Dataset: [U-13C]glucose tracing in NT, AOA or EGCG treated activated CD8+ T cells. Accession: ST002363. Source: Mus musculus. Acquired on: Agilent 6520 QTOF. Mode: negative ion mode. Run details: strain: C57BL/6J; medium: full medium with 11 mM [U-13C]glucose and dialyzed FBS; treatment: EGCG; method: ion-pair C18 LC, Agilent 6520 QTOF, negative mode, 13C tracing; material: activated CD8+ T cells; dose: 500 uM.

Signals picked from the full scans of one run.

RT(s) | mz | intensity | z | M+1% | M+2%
227 | 319.009 | 2.1e3 | - | - | -
227 | 303.009 | 1.8e3 | - | - | -
227 | 531.007 | 1.5e3 | - | - | -
227 | 239.004 | 1.3e3 | - | - | -
227 | 159.019 | 1.2e3 | - | - | -
227 | 559.021 | 1.2e3 | - | - | -
227 | 203.038 | 2.2e3 | - | - | -
227 | 217.020 | 2.1e3 | - | - | -
227 | 449.010 | 2.0e3 | - | - | -
227 | 160.060 | 1.9e3 | - | - | -
227 | 307.002 | 1.9e3 | - | - | -
227 | 473.013 | 1.7e3 | - | - | -
227 | 411.012 | 1.7e3 | - | - | -
227 | 407.015 | 1.5e3 | - | - | -
227 | 226.992 | 4.3e3 | - | - | -
227 | 291.006 | 2.8e3 | - | - | -
227 | 275.005 | 1.5e3 | - | - | -
227 | 397.016 | 1.4e3 | - | - | -
227 | 173.006 | 1.4e3 | - | - | -
227 | 491.020 | 1.3e3 | - | - | -
227 | 103.004 | 4.4e3 | - | - | -
227 | 232.053 | 2.8e3 | - | - | -
227 | 213.008 | 2.6e3 | - | - | -
227 | 403.011 | 1.6e3 | - | - | -
227 | 180.999 | 1.5e3 | - | - | -
227 | 220.997 | 1.5e3 | - | - | -
227 | 353.009 | 1.4e3 | - | - | -
227 | 131.029 | 1.3e3 | - | - | -
227 | 511.016 | 1.3e3 | - | - | -
228 | 162.066 | 2.0e3 | - | - | -
228 | 369.011 | 1.8e3 | - | - | -
228 | 321.006 | 1.7e3 | - | - | -
228 | 193.002 | 1.6e3 | - | - | -
228 | 495.018 | 1.6e3 | - | - | -
228 | 477.019 | 1.5e3 | - | - | -
228 | 311.008 | 1.5e3 | - | - | -
228 | 237.058 | 1.4e3 | - | - | -
228 | 191.013 | 1.4e3 | - | - | -
228 | 239.000 | 1.3e3 | - | - | -
228 | 465.015 | 1.3e3 | - | - | -
228 | 565.018 | 1.1e3 | - | - | -
228 | 333.008 | 1.8e3 | - | - | -
228 | 383.011 | 1.6e3 | - | - | -
228 | 261.033 | 1.3e3 | - | - | -
228 | 581.007 | 1.2e3 | - | - | -
228 | 373.005 | 2.0e3 | - | - | -
228 | 295.015 | 1.9e3 | - | - | -
228 | 447.016 | 1.6e3 | - | - | -
228 | 287.009 | 1.5e3 | - | - | -
228 | 441.008 | 1.5e3 | - | - | -
228 | 237.003 | 1.5e3 | - | - | -
228 | 451.017 | 1.3e3 | - | - | -
228 | 517.016 | 1.2e3 | - | - | -
228 | 485.014 | 1.2e3 | - | - | -
228 | 189.044 | 1.1e3 | - | - | -
228 | 59.014 | 2.2e3 | - | - | -
228 | 533.016 | 1.3e3 | 1 | 42 | -
229 | 223.009 | 1.4e3 | - | - | -
229 | 315.008 | 1.4e3 | - | - | -
229 | 191.068 | 1.5e3 | - | - | -
229 | 479.019 | 1.2e3 | - | - | -
229 | 423.008 | 1.7e3 | - | - | -
229 | 188.989 | 1.7e3 | - | - | -
229 | 265.004 | 1.6e3 | - | - | -
229 | 415.015 | 1.6e3 | - | - | -
229 | 321.008 | 1.4e3 | - | - | -
229 | 173.011 | 1.4e3 | - | - | -
229 | 563.023 | 1.2e3 | - | - | -
229 | 569.020 | 1.2e3 | - | - | -
229 | 130.995 | 2.0e3 | - | - | -
229 | 373.009 | 2.0e3 | 1 | 37 | -
229 | 217.017 | 1.7e3 | - | - | -
229 | 345.012 | 1.7e3 | - | - | -
229 | 393.010 | 1.6e3 | - | - | -
229 | 401.015 | 1.5e3 | - | - | -
229 | 471.011 | 1.4e3 | - | - | -
229 | 593.018 | 1.1e3 | 1 | 32 | 97
230 | 105.019 | 3.1e3 | - | - | -
230 | 431.012 | 1.8e3 | 1 | 30 | -
230 | 365.016 | 1.5e3 | - | - | -
230 | 601.025 | 1.1e3 | - | - | -
230 | 365.011 | 1.6e3 | - | - | -
230 | 409.011 | 1.5e3 | - | - | -
230 | 261.023 | 1.3e3 | - | - | -
230 | 291.015 | 2.2e3 | - | - | -
230 | 417.008 | 1.9e3 | - | - | -
230 | 313.012 | 1.3e3 | - | - | -
230 | 549.016 | 1.2e3 | - | - | -
230 | 563.015 | 1.2e3 | - | - | -
230 | 307.003 | 1.8e3 | - | - | -
230 | 173.008 | 1.1e3 | - | - | -
230 | 385.006 | 1.6e3 | 1 | 42 | -
230 | 461.016 | 1.3e3 | - | - | -
230 | 313.005 | 1.3e3 | - | - | -
231 | 148.036 | 2.9e3 | - | - | -
231 | 253.000 | 2.3e3 | - | - | -
231 | 291.009 | 2.3e3 | - | - | -
231 | 383.007 | 1.6e3 | - | - | -
231 | 427.014 | 1.4e3 | - | - | -
231 | 116.005 | 1.4e3 | - | - | -
231 | 577.020 | 1.1e3 | - | - | -
231 | 443.010 | 1.1e3 | - | - | -
231 | 433.015 | 1.5e3 | - | - | -
231 | 229.001 | 1.3e3 | - | - | -
231 | 371.012 | 1.2e3 | - | - | -
231 | 213.068 | 1.1e3 | - | - | -
231 | 150.034 | 2.3e3 | - | - | -
231 | 395.007 | 1.8e3 | - | - | -
231 | 423.014 | 1.4e3 | - | - | -
231 | 377.009 | 1.4e3 | - | - | -
231 | 403.014 | 1.3e3 | - | - | -
231 | 455.017 | 1.2e3 | - | - | -
231 | 351.005 | 2.1e3 | - | - | -
231 | 236.998 | 1.7e3 | - | - | -
231 | 437.013 | 1.7e3 | - | - | -
231 | 425.014 | 1.2e3 | - | - | -
232 | 251.005 | 1.4e3 | - | - | -
232 | 329.004 | 1.4e3 | - | - | -
232 | 151.046 | 1.3e3 | - | - | -
232 | 497.019 | 1.2e3 | - | - | -
232 | 129.023 | 4.6e3 | 1 | 14 | 26
232 | 149.035 | 3.9e3 | - | - | -
232 | 194.994 | 1.9e3 | - | - | -
232 | 487.018 | 1.4e3 | - | - | -
232 | 345.009 | 1.4e3 | - | - | -
232 | 246.063 | 1.4e3 | - | - | -
232 | 255.011 | 1.4e3 | - | - | -
232 | 509.015 | 1.3e3 | - | - | -
232 | 245.987 | 1.8e3 | - | - | -
232 | 217.014 | 1.7e3 | - | - | -
232 | 71.014 | 1.4e3 | - | - | -
232 | 232.050 | 2.9e3 | - | - | -
232 | 399.011 | 1.9e3 | - | - | -
232 | 369.008 | 1.4e3 | - | - | -
232 | 453.010 | 1.3e3 | - | - | -
232 | 170.997 | 1.2e3 | - | - | -
233 | 220.999 | 1.6e3 | - | - | -
233 | 327.004 | 1.5e3 | - | - | -
233 | 347.013 | 1.4e3 | - | - | -
233 | 180.992 | 1.3e3 | - | - | -
233 | 297.000 | 1.1e3 | - | - | -
233 | 525.019 | 1.1e3 | - | - | -
233 | 213.002 | 1.1e3 | - | - | -
233 | 269.001 | 1.9e3 | - | - | -
233 | 225.000 | 1.5e3 | - | - | -
233 | 551.017 | 1.4e3 | - | - | -
233 | 505.016 | 1.2e3 | - | - | -
233 | 215.004 | 1.2e3 | - | - | -
233 | 271.003 | 1.2e3 | - | - | -
233 | 383.011 | 1.5e3 | 1 | 34 | -
233 | 236.058 | 3.8e3 | - | - | -
233 | 218.999 | 1.5e3 | - | - | -
233 | 223.007 | 1.4e3 | - | - | -
233 | 513.013 | 1.3e3 | - | - | -
234 | 317.006 | 1.9e3 | - | - | -
234 | 355.015 | 1.6e3 | - | - | -
234 | 363.013 | 1.5e3 | - | - | -
234 | 531.009 | 1.4e3 | - | - | -
234 | 339.011 | 1.3e3 | - | - | -
234 | 371.013 | 1.1e3 | - | - | -
234 | 146.045 | 2.1e3 | - | - | -
234 | 259.005 | 2.0e3 | - | - | -
234 | 237.059 | 1.8e3 | - | - | -
234 | 285.125 | 1.5e3 | - | - | -
234 | 234.052 | 3.8e3 | - | - | -
234 | 395.009 | 1.2e3 | 1 | 32 | -
234 | 448.134 | 2.0e3 | - | - | -
234 | 252.997 | 1.4e3 | - | - | -
235 | 148.050 | 2.8e3 | - | - | -
235 | 279.027 | 2.1e3 | - | - | -
235 | 115.047 | 2.1e3 | - | - | -
235 | 357.006 | 1.4e3 | - | - | -
235 | 477.022 | 1.2e3 | - | - | -
235 | 403.009 | 1.2e3 | - | - | -
235 | 218.995 | 1.1e3 | - | - | -
235 | 285.004 | 1.6e3 | - | - | -
235 | 307.007 | 1.3e3 | - | - | -
235 | 469.012 | 1.1e3 | - | - | -
235 | 411.009 | 1.3e3 | - | - | -
235 | 118.014 | 2.1e3 | - | - | -
235 | 259.001 | 1.7e3 | - | - | -
235 | 146.968 | 1.4e3 | - | - | -
235 | 325.000 | 1.2e3 | - | - | -
236 | 139.005 | 1.4e3 | - | - | -
236 | 307.001 | 1.3e3 | 1 | 30 | -
236 | 448.137 | 1.7e3 | - | - | -
236 | 305.002 | 1.2e3 | - | - | -
236 | 355.011 | 1.1e3 | - | - | -
237 | 139.008 | 1.4e3 | - | - | -
237 | 383.014 | 1.2e3 | - | - | -
237 | 377.005 | 1.1e3 | - | - | -
237 | 367.007 | 1.1e3 | - | - | -
237 | 247.024 | 1.3e3 | - | - | -
237 | 401.013 | 1.2e3 | 1 | 35 | -
237 | 331.004 | 1.2e3 | - | - | -
237 | 383.008 | 1.1e3 | - | - | -
237 | 399.005 | 1.3e3 | - | - | -
237 | 431.009 | 1.2e3 | - | - | -
238 | 217.992 | 1.7e3 | - | - | -
238 | 115.045 | 1.5e3 | - | - | -
